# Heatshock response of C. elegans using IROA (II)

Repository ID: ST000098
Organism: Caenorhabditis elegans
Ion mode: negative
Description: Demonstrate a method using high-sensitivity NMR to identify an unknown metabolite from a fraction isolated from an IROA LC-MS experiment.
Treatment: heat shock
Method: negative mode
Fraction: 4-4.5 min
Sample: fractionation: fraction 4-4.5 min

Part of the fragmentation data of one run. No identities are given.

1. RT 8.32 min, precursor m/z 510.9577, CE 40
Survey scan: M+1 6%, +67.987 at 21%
78.9591 (40), 96.9700 (100)

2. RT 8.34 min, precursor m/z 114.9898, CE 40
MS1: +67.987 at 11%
68.9955 (100), 84.9908 (7), 98.0253 (4), 112.9857 (6)

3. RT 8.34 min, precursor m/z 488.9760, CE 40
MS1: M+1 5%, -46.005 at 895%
78.9591 (43), 96.9701 (100), 148.9565 (27)

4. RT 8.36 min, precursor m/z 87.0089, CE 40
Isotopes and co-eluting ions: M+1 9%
53.3887 (9), 65.8894 (9), 73.1636 (9), 82.0831 (10), 87.0089 (100)

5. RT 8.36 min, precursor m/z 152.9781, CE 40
64.9987 (5), 66.9943 (18), 108.9887 (17), 110.9844 (100)

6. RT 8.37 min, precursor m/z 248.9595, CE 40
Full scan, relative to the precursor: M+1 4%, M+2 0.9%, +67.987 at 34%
68.9957 (5), 112.9857 (100), 154.9733 (7)

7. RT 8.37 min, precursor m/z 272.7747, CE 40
126.9048 (100), 270.7773 (23), 272.7748 (17)

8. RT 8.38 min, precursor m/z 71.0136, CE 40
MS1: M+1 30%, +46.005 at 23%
53.0028 (3), 54.0063 (1), 68.9953 (1), 68.9985 (1), 71.0137 (100)

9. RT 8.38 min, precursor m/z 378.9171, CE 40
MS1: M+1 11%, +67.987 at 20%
78.9592 (5), 146.9608 (62), 174.9556 (100), 175.9590 (4)

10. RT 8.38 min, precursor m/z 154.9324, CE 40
57.9754 (4), 66.9943 (25), 89.0248 (4), 108.9888 (4), 110.9844 (100)

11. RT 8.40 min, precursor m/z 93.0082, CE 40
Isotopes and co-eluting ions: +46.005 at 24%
54.5474 (59), 57.1082 (67), 60.8282 (74), 66.0098 (100)

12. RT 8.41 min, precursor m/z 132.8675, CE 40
68.9955 (1), 87.0452 (1), 102.0464 (1), 102.9892 (1), 107.0362 (2), 115.9204 (1), 131.0448 (1), 132.8675 (100)

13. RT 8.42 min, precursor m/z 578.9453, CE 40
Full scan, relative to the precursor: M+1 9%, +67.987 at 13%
78.9591 (35), 96.9701 (100)

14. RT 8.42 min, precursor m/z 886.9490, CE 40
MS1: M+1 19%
78.9591 (43), 96.9701 (100)

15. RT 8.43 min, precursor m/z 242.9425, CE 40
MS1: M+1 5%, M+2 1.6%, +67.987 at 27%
118.9658 (7), 146.9608 (100), 174.9555 (21)

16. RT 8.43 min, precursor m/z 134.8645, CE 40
80.9654 (3), 92.0258 (2), 92.0510 (6), 107.0367 (1), 132.8676 (26), 134.8651 (100)

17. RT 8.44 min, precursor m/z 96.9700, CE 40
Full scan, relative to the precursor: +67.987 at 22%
78.9591 (100), 96.9700 (20)

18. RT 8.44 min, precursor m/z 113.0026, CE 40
68.9956 (100), 84.9910 (5)

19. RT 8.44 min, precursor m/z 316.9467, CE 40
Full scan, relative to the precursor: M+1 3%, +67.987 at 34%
112.9857 (100)

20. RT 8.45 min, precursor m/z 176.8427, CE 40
118.9659 (54), 146.9608 (100), 147.9644 (4), 176.8428 (52)

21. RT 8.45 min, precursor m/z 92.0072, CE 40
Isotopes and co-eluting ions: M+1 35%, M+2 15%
90.7163 (83), 91.6414 (100)

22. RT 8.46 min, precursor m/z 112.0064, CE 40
68.9956 (100), 84.9907 (5)

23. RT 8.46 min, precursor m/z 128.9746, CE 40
59.0136 (4), 61.9881 (100), 82.9896 (6), 83.0505 (4), 84.9853 (29), 85.0297 (4), 101.0433 (4), 126.9048 (85), 128.9747 (5)

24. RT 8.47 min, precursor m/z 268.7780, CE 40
126.9047 (100), 268.7783 (20)

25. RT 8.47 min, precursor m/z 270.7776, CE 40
126.9047 (100), 268.7783 (6), 270.7773 (27)

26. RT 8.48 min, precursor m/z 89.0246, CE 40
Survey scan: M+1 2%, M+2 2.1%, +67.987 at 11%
68.1235 (3), 75.5103 (3), 82.4947 (3), 89.0246 (100)

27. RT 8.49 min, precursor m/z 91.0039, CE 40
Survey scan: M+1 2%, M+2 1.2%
57.8961 (13), 89.0247 (100)

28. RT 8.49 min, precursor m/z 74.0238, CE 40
55.0097 (1), 56.0129 (6), 72.0081 (1), 72.0171 (8), 74.0238 (100)

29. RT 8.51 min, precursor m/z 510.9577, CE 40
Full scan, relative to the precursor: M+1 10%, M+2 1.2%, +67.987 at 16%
78.9591 (38), 96.9701 (100)

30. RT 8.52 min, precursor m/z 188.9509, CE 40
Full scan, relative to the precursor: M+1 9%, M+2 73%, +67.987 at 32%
59.0135 (8), 87.9256 (25), 100.9540 (7), 101.9522 (5), 102.9492 (100), 103.9206 (21), 146.9383 (6)

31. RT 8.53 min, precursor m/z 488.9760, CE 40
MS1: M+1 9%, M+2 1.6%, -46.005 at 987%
78.9591 (37), 96.9701 (100), 148.9559 (7)

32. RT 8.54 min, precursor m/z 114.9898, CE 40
68.9955 (100), 84.9908 (6), 99.9263 (4), 112.9858 (6)

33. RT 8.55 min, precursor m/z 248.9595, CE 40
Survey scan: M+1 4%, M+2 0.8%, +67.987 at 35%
68.9955 (8), 112.9857 (100), 113.9889 (4), 154.9734 (7)

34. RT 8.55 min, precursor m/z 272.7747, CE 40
126.9048 (100), 270.7770 (20), 272.7751 (20)

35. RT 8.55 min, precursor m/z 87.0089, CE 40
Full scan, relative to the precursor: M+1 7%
61.9772 (11), 62.0197 (10), 79.8794 (10), 87.0091 (100)

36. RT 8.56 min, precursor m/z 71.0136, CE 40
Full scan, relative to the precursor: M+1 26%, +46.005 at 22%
53.0029 (3), 54.0064 (1), 68.9955 (2), 68.9982 (1), 71.0137 (100)

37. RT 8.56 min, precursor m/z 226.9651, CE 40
97.0299 (4), 112.9857 (80), 114.9886 (20), 126.9046 (15), 127.9901 (3), 130.9833 (100), 131.9848 (15), 132.9813 (6), 132.9912 (6), 136.9317 (4), 158.9782 (100), 159.9794 (8), 160.9757 (15), 164.9267 (14), 180.9220 (7), 182.9883 (33), 183.1384 (6), 209.1169 (13)

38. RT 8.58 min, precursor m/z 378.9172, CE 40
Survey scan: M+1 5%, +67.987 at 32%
146.9608 (48), 174.9556 (100)

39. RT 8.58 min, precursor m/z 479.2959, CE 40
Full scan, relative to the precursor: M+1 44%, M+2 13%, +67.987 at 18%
78.9590 (17), 96.9699 (10), 140.0115 (5), 152.9954 (4), 196.0373 (4), 214.0476 (5), 280.2356 (4), 281.2477 (100), 282.2509 (94), 283.2543 (39), 284.2572 (5)

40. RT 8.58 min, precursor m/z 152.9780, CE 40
64.9987 (7), 66.9943 (21), 108.9888 (18), 110.9844 (100)

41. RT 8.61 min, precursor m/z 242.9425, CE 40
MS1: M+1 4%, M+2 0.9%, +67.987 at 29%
118.9660 (7), 146.9608 (100), 174.9556 (22)

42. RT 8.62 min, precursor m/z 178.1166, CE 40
56.0735 (4), 73.0480 (5), 75.0636 (6), 118.9662 (10), 120.9615 (6), 120.9698 (4), 122.9591 (36), 132.1202 (6), 133.1237 (23), 146.9609 (10), 148.9559 (10), 148.9662 (10), 150.9535 (100)

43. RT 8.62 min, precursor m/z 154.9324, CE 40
57.9755 (6), 66.9943 (26), 87.0091 (3), 89.0247 (6), 108.9887 (6), 110.9844 (100), 114.0559 (3)

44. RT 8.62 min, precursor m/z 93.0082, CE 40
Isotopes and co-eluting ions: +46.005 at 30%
52.6544 (62), 66.0096 (100), 84.8000 (63)

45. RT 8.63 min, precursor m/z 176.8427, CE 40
118.9659 (55), 146.9608 (100), 147.9645 (4), 176.8428 (54)

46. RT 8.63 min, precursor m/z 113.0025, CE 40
68.9955 (100), 84.9908 (6)

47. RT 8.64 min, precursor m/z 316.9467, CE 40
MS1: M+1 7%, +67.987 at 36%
112.9856 (100)

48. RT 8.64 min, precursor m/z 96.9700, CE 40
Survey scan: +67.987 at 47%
78.9590 (100), 96.9701 (22)

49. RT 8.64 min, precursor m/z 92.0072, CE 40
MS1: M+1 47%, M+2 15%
57.8710 (100), 75.2737 (99)

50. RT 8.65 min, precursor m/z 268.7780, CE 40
126.9047 (100), 268.7782 (21)

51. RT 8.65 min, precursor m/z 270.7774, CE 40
126.9047 (100), 268.7783 (6), 270.7772 (28)

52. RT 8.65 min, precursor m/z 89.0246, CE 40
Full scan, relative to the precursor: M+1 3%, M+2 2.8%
70.4127 (4), 76.2723 (3), 76.5816 (3), 87.0090 (3), 89.0247 (100)

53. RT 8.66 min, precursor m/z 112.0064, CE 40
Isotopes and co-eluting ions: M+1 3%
68.9955 (100), 84.9907 (5)

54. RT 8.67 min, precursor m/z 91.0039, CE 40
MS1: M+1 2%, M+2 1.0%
53.0415 (12), 60.0680 (14), 74.0661 (14), 89.0247 (100)

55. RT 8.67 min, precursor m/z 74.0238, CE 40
55.0096 (1), 56.0129 (5), 72.0081 (2), 72.0170 (9), 74.0238 (100)

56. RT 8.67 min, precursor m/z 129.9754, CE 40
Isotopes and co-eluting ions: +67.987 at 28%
61.9881 (100), 84.9853 (26), 85.0660 (4), 87.0454 (7), 102.0466 (8), 102.9891 (9)

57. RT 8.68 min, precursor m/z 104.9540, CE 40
59.0137 (36), 61.9882 (28), 82.0438 (25), 87.9257 (24), 102.9761 (100)

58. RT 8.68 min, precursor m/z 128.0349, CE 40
61.9881 (100), 82.9895 (19), 83.0503 (9), 84.9853 (41), 128.0353 (10)

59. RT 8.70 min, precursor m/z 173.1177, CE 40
118.9660 (35), 146.9608 (100)

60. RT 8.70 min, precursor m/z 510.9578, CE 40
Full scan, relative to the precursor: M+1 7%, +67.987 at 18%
78.9591 (43), 96.9701 (100)
